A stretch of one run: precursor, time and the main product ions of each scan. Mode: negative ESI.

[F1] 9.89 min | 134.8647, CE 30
134.865 100
99.925 18

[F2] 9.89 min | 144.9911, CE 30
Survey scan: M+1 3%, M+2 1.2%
115.920 100
80.994 62
99.081 12
83.049 12
101.060 10
116.920 6
123.894 5
91.091 5
58.023 4

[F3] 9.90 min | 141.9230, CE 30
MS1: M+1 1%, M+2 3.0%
99.925 100
109.933 9
141.923 6

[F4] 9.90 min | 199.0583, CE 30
61.987 100
162.839 28
164.836 20
165.093 6
156.042 4

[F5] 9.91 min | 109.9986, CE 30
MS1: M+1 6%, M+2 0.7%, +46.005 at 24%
109.999 100
66.008 10
76.118 10
74.018 8
51.244 8
59.515 7
77.163 7

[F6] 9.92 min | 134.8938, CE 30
134.894 100
99.925 3

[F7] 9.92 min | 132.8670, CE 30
68.995 100
132.867 99
112.985 33
115.920 14

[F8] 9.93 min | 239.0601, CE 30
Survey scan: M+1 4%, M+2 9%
223.029 100
91.021 9
224.029 4
74.989 4

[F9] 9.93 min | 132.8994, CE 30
68.995 100
132.899 46
112.985 28
115.920 19

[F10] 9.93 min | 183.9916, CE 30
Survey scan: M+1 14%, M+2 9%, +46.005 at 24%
112.985 100
68.995 93
113.988 89
69.998 27
90.009 11
165.095 8
108.020 6
151.083 5

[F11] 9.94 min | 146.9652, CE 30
61.987 100

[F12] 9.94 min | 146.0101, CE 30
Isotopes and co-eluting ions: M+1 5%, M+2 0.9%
61.987 100

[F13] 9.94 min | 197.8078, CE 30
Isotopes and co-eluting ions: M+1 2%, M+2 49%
162.838 100
197.808 49
61.987 32
160.842 32
165.096 8
103.976 7
165.042 6
68.994 5
87.119 5
165.072 5
60.913 4

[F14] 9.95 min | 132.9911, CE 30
68.994 100
112.985 35
115.920 14

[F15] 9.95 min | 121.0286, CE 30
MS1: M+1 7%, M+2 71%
121.029 100
61.987 48
93.034 14
102.066 8

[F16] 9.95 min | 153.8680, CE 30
153.868 100
127.025 69
85.003 52
87.999 30
103.994 6
141.965 6
85.116 6
72.909 5
53.972 4

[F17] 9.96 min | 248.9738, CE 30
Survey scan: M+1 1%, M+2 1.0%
248.975 100
165.090 38
89.047 24
237.902 23
191.787 21
71.020 19

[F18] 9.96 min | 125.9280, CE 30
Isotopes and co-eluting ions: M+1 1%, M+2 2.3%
125.928 100
119.055 3
66.058 3

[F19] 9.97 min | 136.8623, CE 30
136.862 100
99.925 26
109.051 20
66.008 10
86.913 5

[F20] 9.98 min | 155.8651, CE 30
57.974 100
85.003 22
155.865 16
108.990 6

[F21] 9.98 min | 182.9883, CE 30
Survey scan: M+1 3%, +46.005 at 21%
112.985 100
68.995 59

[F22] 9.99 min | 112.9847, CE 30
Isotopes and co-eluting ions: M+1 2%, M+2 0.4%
68.995 100

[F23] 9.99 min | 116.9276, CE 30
116.928 100
99.925 24
66.009 5
100.925 2
90.009 2
73.028 2

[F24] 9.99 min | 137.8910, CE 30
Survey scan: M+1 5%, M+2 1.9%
137.891 100
108.021 29
96.959 12
82.102 5
86.921 5
90.928 5
104.999 5

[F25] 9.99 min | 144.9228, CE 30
115.920 100
80.995 81
116.920 7
101.060 7
99.081 7
136.967 5

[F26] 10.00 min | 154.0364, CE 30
127.025 100
85.003 69
87.999 41

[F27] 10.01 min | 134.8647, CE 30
134.865 100
99.925 24

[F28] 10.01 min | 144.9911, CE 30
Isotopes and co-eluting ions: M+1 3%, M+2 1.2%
115.920 100
80.995 64
116.921 8
99.080 7
118.015 6
128.127 5
100.933 4

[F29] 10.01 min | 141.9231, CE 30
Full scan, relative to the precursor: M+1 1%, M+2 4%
99.925 100
109.933 10
141.923 7

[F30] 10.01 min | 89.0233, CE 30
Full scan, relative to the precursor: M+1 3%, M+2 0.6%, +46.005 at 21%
89.023 100
79.639 5
61.065 4
59.950 4
79.498 4
53.267 4

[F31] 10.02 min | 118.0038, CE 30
66.009 100
100.925 18
118.004 17

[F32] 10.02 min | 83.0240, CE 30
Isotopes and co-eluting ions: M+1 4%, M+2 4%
83.024 100
66.958 5
69.211 3
81.254 3
55.620 3
69.216 3
60.868 3
57.378 2

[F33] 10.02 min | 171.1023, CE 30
136.862 100
134.865 87
171.102 52
165.082 21
141.083 13
122.063 13
91.968 10
63.906 10
66.095 9
52.994 8

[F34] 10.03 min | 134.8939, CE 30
134.894 100
99.925 4
100.081 1

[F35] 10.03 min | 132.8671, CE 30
132.867 100
68.995 91
112.985 31
115.920 17

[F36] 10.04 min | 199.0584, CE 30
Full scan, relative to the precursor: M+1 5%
61.987 100
162.839 18
165.084 5
165.136 5
136.862 4

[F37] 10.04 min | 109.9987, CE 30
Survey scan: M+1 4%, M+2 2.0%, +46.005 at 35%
109.999 100
107.943 6
84.364 6
53.224 6
56.880 5
53.234 5

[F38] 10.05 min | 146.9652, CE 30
61.987 100

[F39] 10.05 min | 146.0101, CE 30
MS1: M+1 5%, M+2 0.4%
61.987 100
146.011 4

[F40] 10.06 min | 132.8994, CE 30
68.995 100
132.900 61
112.985 35
115.920 18

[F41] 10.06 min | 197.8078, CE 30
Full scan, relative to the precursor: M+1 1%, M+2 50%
162.839 100
61.987 58
197.808 57
160.842 43
165.153 10

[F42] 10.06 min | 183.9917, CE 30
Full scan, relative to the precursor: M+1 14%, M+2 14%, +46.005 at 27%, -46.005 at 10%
68.994 100
112.985 83
113.988 68
69.998 18
90.008 10
165.098 8
114.989 8
107.106 5
55.067 4

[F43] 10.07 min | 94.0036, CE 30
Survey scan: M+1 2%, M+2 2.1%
94.003 100
55.810 84

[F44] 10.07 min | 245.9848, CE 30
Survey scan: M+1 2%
61.987 100
208.219 13
244.185 13
165.090 11
93.976 11
165.152 11

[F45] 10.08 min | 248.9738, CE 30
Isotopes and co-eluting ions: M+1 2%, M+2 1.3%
248.974 100
165.096 23
178.317 21
215.619 20
203.629 19
125.721 18
60.382 18
76.168 16
75.139 15
80.379 15

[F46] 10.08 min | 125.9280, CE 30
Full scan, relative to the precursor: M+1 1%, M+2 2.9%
125.928 100
88.957 3
121.106 3

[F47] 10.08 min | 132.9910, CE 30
68.995 100
112.985 31
115.920 16

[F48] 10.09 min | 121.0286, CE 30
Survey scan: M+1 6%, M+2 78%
121.029 100
61.987 39
93.034 16
98.101 9
96.068 9

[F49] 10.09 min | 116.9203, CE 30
99.925 100
66.009 14
100.925 7
90.009 5

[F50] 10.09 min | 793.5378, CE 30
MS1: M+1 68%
61.987 100
165.097 8
558.020 6
776.447 6
791.652 6
489.689 6
542.247 5
424.679 5
335.375 5
221.859 5
161.889 5
200.094 4

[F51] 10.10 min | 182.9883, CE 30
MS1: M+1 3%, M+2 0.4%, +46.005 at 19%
112.985 100
68.995 57

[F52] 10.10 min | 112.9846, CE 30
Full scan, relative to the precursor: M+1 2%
68.995 100

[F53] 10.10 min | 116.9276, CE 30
116.928 100
99.925 27
66.009 6
100.925 2
90.009 1

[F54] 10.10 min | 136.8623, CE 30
136.863 100
99.925 31
66.009 8
93.020 6
65.013 6
93.034 6

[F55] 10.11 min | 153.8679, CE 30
127.025 100
153.868 67
85.003 62
87.999 36
103.994 6
66.009 6
75.010 5

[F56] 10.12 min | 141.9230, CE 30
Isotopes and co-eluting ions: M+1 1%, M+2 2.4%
99.925 100
109.933 12
141.923 6
100.925 5

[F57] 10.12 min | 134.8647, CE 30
134.865 100
99.925 39

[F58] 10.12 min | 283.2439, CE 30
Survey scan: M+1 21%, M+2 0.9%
154.826 100
165.088 92
154.883 74

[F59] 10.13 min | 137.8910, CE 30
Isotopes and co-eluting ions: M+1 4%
137.891 100
96.959 26
108.020 24
77.964 4
61.936 3

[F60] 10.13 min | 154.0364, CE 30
127.025 100
85.003 70
87.999 40
103.994 12
135.920 6

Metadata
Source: Homo sapiens
Instrument: Thermo Q Exactive Orbitrap
Method: negative mode, reversed phase
Strain: 5637 bladder cancer cell line
Material: cultured cells
Time: 24 h
This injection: treatment: Hypoxia plus glucose restriction; sample source: 5637 cells
Title: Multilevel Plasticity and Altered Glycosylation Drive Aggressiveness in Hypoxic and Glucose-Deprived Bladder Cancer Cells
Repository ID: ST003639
